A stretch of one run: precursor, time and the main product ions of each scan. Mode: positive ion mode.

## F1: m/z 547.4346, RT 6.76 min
peak_mz: 197.0783,249.1138,271.1115,281.1371,281.2076,305.1617,349.1963,545.4039,547.4286
abundance: 7,5,5,7,10,6,6,100,28

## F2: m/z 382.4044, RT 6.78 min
peak_mz: 156.1391,158.1529,172.1669,179.0657,179.1029,181.0477,181.0863,183.0636,195.0964,209.0795,237.1100,267.1263,295.1500,309.1290,312.3250,313.3282,323.1501,380.3868,382.4036
abundance: 2,2,1,2,1,1,2,2,2,3,1,1,2,1,20,3,1,12,100

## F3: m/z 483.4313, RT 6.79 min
peak_mz: 145.0840,163.1436,165.0502,178.0898,179.0646,181.0837,193.0832,209.0779,212.1980,223.0924,231.1318,237.1068,239.0860,251.1285,267.1157,295.1523,310.1292,351.1690,466.4073,481.2459
abundance: 100,29,33,25,32,35,33,30,65,35,28,64,27,32,23,40,23,24,34,47

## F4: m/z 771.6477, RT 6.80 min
peak_mz: 193.0826,195.0582,195.1027,209.0801,237.1104,237.1478,255.1168,304.2185,318.2429,335.1937,355.2617,390.2229,396.2645,412.1835,423.1957,425.2058,517.4241,518.4288,519.4352,559.4691,560.4653,734.4719,735.4775,769.4049,769.5578,769.6343,769.6888,771.6477
abundance: 2,1,2,1,2,2,1,1,6,1,2,1,2,1,1,1,30,5,2,4,2,6,3,1,1,2,1,100

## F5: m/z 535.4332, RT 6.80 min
peak_mz: 177.0916,181.0851,195.0995,197.0818,197.1160,209.1129,211.1278,212.1301,251.1279,267.1267,282.2765,295.2654,307.1500,323.1544,347.2899,445.2080,475.2406,532.3862,533.3259,533.3871,535.4321
abundance: 6,9,5,4,6,4,28,8,6,4,4,4,4,7,5,4,4,17,8,44,100

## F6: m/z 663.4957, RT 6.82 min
peak_mz: 395.2556,396.2594,397.2617,663.4954
abundance: 43,11,2,100

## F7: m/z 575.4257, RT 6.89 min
peak_mz: 155.1048,193.0815,197.0764,211.0955,235.1310,293.1675,307.1867,323.2507,461.3609,573.2921,573.3765,573.4479,575.4177
abundance: 3,4,2,3,3,2,4,4,7,3,5,4,100

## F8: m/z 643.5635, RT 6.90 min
peak_mz: 181.0812,193.0851,195.0983,209.0804,355.2646,356.2606,585.5248,587.3818,591.3715,641.5161,643.5641
abundance: 4,5,4,4,13,4,4,4,3,5,100

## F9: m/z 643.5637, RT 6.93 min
peak_mz: 165.0524,177.0879,195.0957,197.0762,209.0767,223.0942,255.1168,267.1210,325.1566,329.1550,341.2784,349.1637,355.2614,359.2981,601.5152,641.4623,641.5024,643.5619
abundance: 2,2,2,2,2,2,3,1,2,2,1,1,2,2,5,2,3,100

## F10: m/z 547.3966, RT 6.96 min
peak_mz: 163.1477,167.0841,221.1119,293.1734,298.3464,489.3566,545.2507,545.2834,545.4031
abundance: 5,12,5,5,5,4,5,5,100

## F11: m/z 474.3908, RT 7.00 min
peak_mz: 209.0741,235.1346,419.2002,431.2656,471.3384
abundance: 72,65,100,67,62

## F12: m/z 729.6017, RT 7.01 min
peak_mz: 181.0820,195.1353,197.0809,237.1075,251.1305,281.1374,295.1549,309.1670,355.2688,359.2949,447.3439,461.3680,475.3824,476.3820,643.5576,671.5657,672.5712,685.4297,727.4631,727.5887,729.6023
abundance: 5,3,6,7,5,3,3,3,6,5,4,7,14,6,4,3,4,3,3,6,100

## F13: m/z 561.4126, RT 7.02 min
peak_mz: 179.1043,251.1241,252.1292,293.1720,294.1751,295.1801,405.2979,406.3003,407.3055,519.3665,520.3690,521.3703,561.4130
abundance: 1,5,1,23,3,1,13,4,1,17,5,1,100

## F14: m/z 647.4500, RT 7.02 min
peak_mz: 153.0507,175.1449,179.0714,209.0816,251.1264,265.1419,266.1451,283.1549,291.1272,313.2113,329.1574,341.1576,379.2104,380.2144,405.2993,406.3039,455.3095,505.3797,519.3669,520.3699,585.5204,644.5663,645.5005,645.5709,647.4499
abundance: 1,1,1,1,7,29,5,1,1,2,2,2,28,4,9,2,1,1,17,5,3,28,3,12,100

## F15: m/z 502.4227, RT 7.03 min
peak_mz: 179.0682,179.1027,198.1880,209.0779,212.2000,213.2072,220.1665,223.0903,234.1830,235.1281,235.1849,311.1452,445.3711,462.3649,499.2444,502.4238
abundance: 1,1,1,1,7,1,2,1,9,1,2,1,1,1,1,100

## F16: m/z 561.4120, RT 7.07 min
peak_mz: 193.0827,209.0751,239.0862,251.1249,252.1248,267.1155,293.1715,294.1747,313.2065,321.2368,405.2972,406.2986,407.3085,519.3646,520.3676,521.3703,530.4591,531.4642,558.4920,559.3130,559.3907,559.4404,559.5133,561.4101
abundance: 1,1,1,4,1,1,22,5,1,1,12,4,1,9,4,1,3,1,1,1,1,2,1,100

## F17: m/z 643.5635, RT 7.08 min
peak_mz: 181.0844,193.0834,197.0780,207.1350,265.1386,267.1185,281.1324,297.1324,311.1442,325.1658,329.1629,379.2307,411.1964,519.3682,601.5129,612.4563,641.3249,641.4904,641.5351,643.5637
abundance: 3,2,5,2,2,2,2,2,1,2,2,2,1,1,3,2,2,2,2,100

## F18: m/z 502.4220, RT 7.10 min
peak_mz: 181.0856,195.0950,235.1301,255.1218,295.1515
abundance: 100,50,64,57,36

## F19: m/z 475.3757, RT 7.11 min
peak_mz: 419.2765,433.3326,434.3298,473.3452,475.3763
abundance: 1,6,3,27,100

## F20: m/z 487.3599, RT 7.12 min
peak_mz: 181.0825,237.1124,274.2518,485.3478,487.3599
abundance: 3,2,2,4,100

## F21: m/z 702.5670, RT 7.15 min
peak_mz: 147.1165,157.1213,161.1315,163.1492,175.1455,181.0821,187.1447,193.0805,195.1357,201.1652,215.1759,221.1530,229.1937,255.1212,257.2221,261.1859,267.1230,275.1981,276.2033,289.2186,309.2833,357.2783,358.2811,369.2839,573.4762,699.5658,700.5991
abundance: 5,4,7,5,8,5,6,7,4,6,7,4,4,5,5,6,4,8,5,4,4,100,33,6,4,5,5

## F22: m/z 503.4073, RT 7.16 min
peak_mz: 179.0686,181.0821,193.0822,205.1955,501.2621,501.3759,503.4063
abundance: 4,5,5,4,5,100,77

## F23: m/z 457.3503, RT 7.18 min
peak_mz: 163.0710,181.0873,207.0986,209.0792,237.1100,255.1219,267.1198,307.1488,325.1660,457.3500
abundance: 5,4,3,6,8,4,4,4,4,100

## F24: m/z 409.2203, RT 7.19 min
peak_mz: 153.0519,179.0668,179.1008,181.0844,193.0819,209.0747,221.1135,223.0933,237.1079,251.1222,277.1387,279.1162,295.1484,307.1914,348.3581,351.1637,351.1911,366.3787,406.3990,407.2042,407.2423,407.4111,409.2188
abundance: 26,58,42,37,34,38,46,29,48,25,25,34,31,30,24,26,34,61,56,56,57,32,100

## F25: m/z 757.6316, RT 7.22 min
peak_mz: 181.0810,193.0861,197.0808,209.0786,211.0957,223.0922,237.1090,237.1431,255.1198,267.2301,277.1443,289.2107,337.2524,355.2623,397.3100,398.3250,433.3313,434.3294,503.4090,504.4052,505.4178,517.4231,531.4426,532.4398,559.4671,755.5486,755.6387,757.6321
abundance: 3,2,2,2,1,1,1,1,1,1,1,1,2,2,9,2,5,2,9,2,1,3,3,1,1,2,2,100

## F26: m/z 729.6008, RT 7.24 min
peak_mz: 237.1085,253.1048,253.1407,293.1727,325.1608,329.1545,346.2702,347.2646,385.1817,418.2568,419.2622,447.3434,457.3236,475.3782,476.3719,627.5200,669.5881,726.5718,727.6184,729.6008
abundance: 3,5,3,5,4,3,7,3,3,4,3,4,4,11,3,3,3,6,5,100

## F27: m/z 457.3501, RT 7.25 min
peak_mz: 255.1163,457.3528
abundance: 6,100

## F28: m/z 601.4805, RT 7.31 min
peak_mz: 313.1602,333.2399,335.2203,489.3914,559.4333,560.4357,561.4425,599.4678,601.4806
abundance: 1,1,1,1,7,3,1,1,100

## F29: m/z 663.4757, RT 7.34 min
peak_mz: 209.0834,237.1171,277.1370,295.1501,323.1441,339.2520,393.2596,439.2036,465.3166,661.3546,661.4989,663.4677
abundance: 3,4,3,3,4,4,5,4,5,4,20,100

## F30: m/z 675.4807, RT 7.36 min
peak_mz: 197.0772,221.1124,251.1267,293.1729,294.1759,295.1791,295.2246,329.1560,365.1940,366.1989,367.2142,405.2964,406.3029,407.2410,408.2413,409.2424,519.3655,520.3732,521.3658,613.5482,614.5645,615.5602,633.4341,634.4355,672.5989,673.4357,673.5191,675.4800
abundance: 1,1,11,28,6,2,2,1,5,2,2,9,2,23,5,1,15,6,2,2,1,1,6,3,2,1,1,100

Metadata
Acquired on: maXis
Study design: Synthetic mixtures of acyl esters were made by esterification with fatty acids of different chain lengths and analysed by LC-MS/MS to create reference MS/MS spectra. These spectra support reverse metabolomics searches of public data. No biological comparison is designed.
Material: synthetic acyl ester mixture with fatty acid C17:1
Method: LC-MS/MS, maXis Q-ToF, positive mode
Run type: standard
Data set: Synthetic mixtures of acyl esters
MassIVE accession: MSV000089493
